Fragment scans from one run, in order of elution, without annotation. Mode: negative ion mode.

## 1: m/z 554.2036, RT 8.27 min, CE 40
60.9014(5)|78.9579(95)|121.9998(6)|136.9311(11)|140.0104(9)|152.9945(13)|164.9263(44)|173.8244(5)|180.9219(4)|196.0373(58)|217.9581(4)|222.7609(4)|223.9635(12)|227.2008(11)|267.2329(8)|279.9909(11)|298.0014(57)|343.9132(4)|347.1292(38)|391.1188(9)|508.1993(100)|509.1924(6)

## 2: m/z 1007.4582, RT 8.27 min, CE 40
78.9579(4)|112.9845(2)|140.0106(2)|214.0482(2)|218.7916(2)|218.8124(2)|227.2012(100)|228.2042(3)|424.2469(39)|492.2342(18)|871.4844(8)

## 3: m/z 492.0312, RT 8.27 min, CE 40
78.9578(4)|227.2013(100)|424.2469(44)

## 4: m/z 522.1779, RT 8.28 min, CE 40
52.0485(16)|78.9580(100)|112.9841(21)|152.9949(83)|177.8967(29)|194.9006(23)|211.0878(16)|218.0644(33)|218.1045(70)|224.8296(29)|226.1953(16)|227.2012(90)|335.9413(17)|522.1779(95)

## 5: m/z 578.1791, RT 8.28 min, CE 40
54.9598(2)|78.9579(7)|100.9327(16)|115.9196(100)|130.9431(74)|152.9946(5)|217.7648(3)|217.7919(6)|217.8250(19)|217.8561(4)|218.7807(6)|218.8020(9)|218.8217(5)|218.8501(3)|227.2012(5)|279.9681(9)|314.0732(2)

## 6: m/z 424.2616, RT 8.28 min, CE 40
78.9579(3)|214.0482(2)|227.2017(100)|228.2051(3)

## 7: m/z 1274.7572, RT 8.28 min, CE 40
214.0482(2)|219.1754(8)|227.2012(100)|228.2039(2)|424.1782(3)|424.2468(91)|424.3138(2)|425.2492(3)

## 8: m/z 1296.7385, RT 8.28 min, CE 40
214.0475(3)|227.2011(100)|228.2043(3)|424.2462(27)|871.4848(39)|872.4835(3)

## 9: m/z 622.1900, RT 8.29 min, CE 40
78.9578(100)|146.9599(17)|152.9953(53)|164.9258(33)|174.9544(17)|196.0369(59)|221.8157(16)|221.8370(13)|227.2013(10)|298.0006(24)|304.9359(13)|325.9962(15)|329.8346(9)|347.1311(30)|365.9902(9)|398.4340(10)|407.2218(19)|430.2330(9)|508.2000(80)|576.1891(29)

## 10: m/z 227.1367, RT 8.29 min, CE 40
227.2013(100)|227.2561(1)

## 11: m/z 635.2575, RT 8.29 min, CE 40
78.9578(100)|96.9682(9)|151.1787(4)|152.9950(75)|171.0049(49)|224.8234(8)|253.2168(9)|407.2213(16)|421.2473(5)|628.1699(5)|635.2600(36)

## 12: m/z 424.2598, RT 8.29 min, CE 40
78.9578(3)|227.2016(100)|228.2049(4)

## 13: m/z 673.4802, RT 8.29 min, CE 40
78.9579(7)|110.9842(7)|167.0104(2)|218.0052(5)|218.0320(9)|255.2329(33)|267.2329(100)|268.2369(4)|423.2530(4)|673.4827(14)

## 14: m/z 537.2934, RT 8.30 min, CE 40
78.9578(43)|96.9589(3)|96.9685(5)|110.9742(4)|131.8497(2)|152.9948(100)|171.0050(2)|217.9601(2)|217.9927(11)|218.0315(12)|218.0616(3)|218.0910(3)|218.7622(3)|218.7822(9)|218.8032(8)|218.8258(3)|227.2013(88)|260.0305(3)|309.0858(4)|520.2671(11)|537.2944(83)

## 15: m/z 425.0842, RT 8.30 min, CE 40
78.9578(5)|140.0107(2)|214.0479(3)|227.2016(100)|228.2047(61)

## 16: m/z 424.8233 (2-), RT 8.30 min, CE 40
78.9578(3)|227.2015(100)|228.2044(8)

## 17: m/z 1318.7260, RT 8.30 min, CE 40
214.0477(2)|227.2013(100)|228.2039(3)|424.2468(45)|425.2492(2)|871.4843(21)|872.4872(2)

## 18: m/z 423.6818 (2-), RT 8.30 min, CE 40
78.9579(2)|227.2014(100)

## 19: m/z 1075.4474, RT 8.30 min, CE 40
78.9578(5)|112.9842(3)|196.0371(3)|227.2011(100)|228.2040(4)|424.2463(25)|492.2336(21)|696.6086(3)|871.4791(10)

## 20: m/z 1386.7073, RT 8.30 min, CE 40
214.0476(2)|221.2733(4)|227.2011(100)|228.2041(3)|424.2467(41)|492.2320(10)|871.4835(23)

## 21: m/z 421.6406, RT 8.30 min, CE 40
78.9579(31)|111.0938(5)|127.8292(4)|131.1683(4)|152.9946(24)|167.0097(6)|218.7646(24)|218.7899(34)|225.1851(43)|253.2169(100)|254.2197(12)|400.9904(6)

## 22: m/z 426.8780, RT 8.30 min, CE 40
78.9578(7)|140.0109(2)|227.2013(82)|228.2046(70)|229.2074(100)|230.2105(5)

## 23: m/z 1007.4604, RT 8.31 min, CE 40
78.9578(5)|221.8726(3)|227.2011(100)|228.2043(5)|424.2467(39)|492.2339(17)|871.4813(7)

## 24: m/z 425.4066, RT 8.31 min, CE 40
78.9578(4)|227.2013(42)|228.2048(100)|228.2256(2)|229.2078(3)

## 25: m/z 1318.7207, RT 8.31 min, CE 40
227.2012(100)|228.2034(3)|424.2469(45)|871.4846(22)|872.5008(2)

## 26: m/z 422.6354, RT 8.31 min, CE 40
78.9578(5)|225.1854(5)|227.2014(100)

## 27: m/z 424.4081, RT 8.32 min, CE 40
78.9578(3)|214.0479(2)|227.2016(100)|228.2047(5)

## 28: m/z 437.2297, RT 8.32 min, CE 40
59.0126(77)|78.9578(25)|110.9840(17)|152.9940(2)|167.0104(23)|185.0213(12)|196.0361(3)|218.7888(4)|218.8096(3)|227.2010(24)|239.2008(11)|240.2048(31)|269.2122(100)|270.2142(4)|437.2325(53)

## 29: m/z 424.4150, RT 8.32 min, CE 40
78.9578(3)|214.0480(2)|227.2020(100)|228.2047(6)

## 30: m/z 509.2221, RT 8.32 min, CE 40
51.9684(5)|61.9871(48)|78.9579(41)|174.9552(8)|196.0360(7)|227.2011(100)|228.2045(12)|424.2493(25)|509.2176(39)

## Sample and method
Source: Edwardsiella tarda
MS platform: Agilent 6470A
Medium: M9 minimal medium
Material: Bacterial cells
Strain: ATCC 15947
Time: 5 h
Treatment: exogenous L-arginine
Sample: chromatography: Normal phase; Agilent ZORBAX Eclipse Plus C18 (100 x 2.1 mm, 3.5 µm)
Project: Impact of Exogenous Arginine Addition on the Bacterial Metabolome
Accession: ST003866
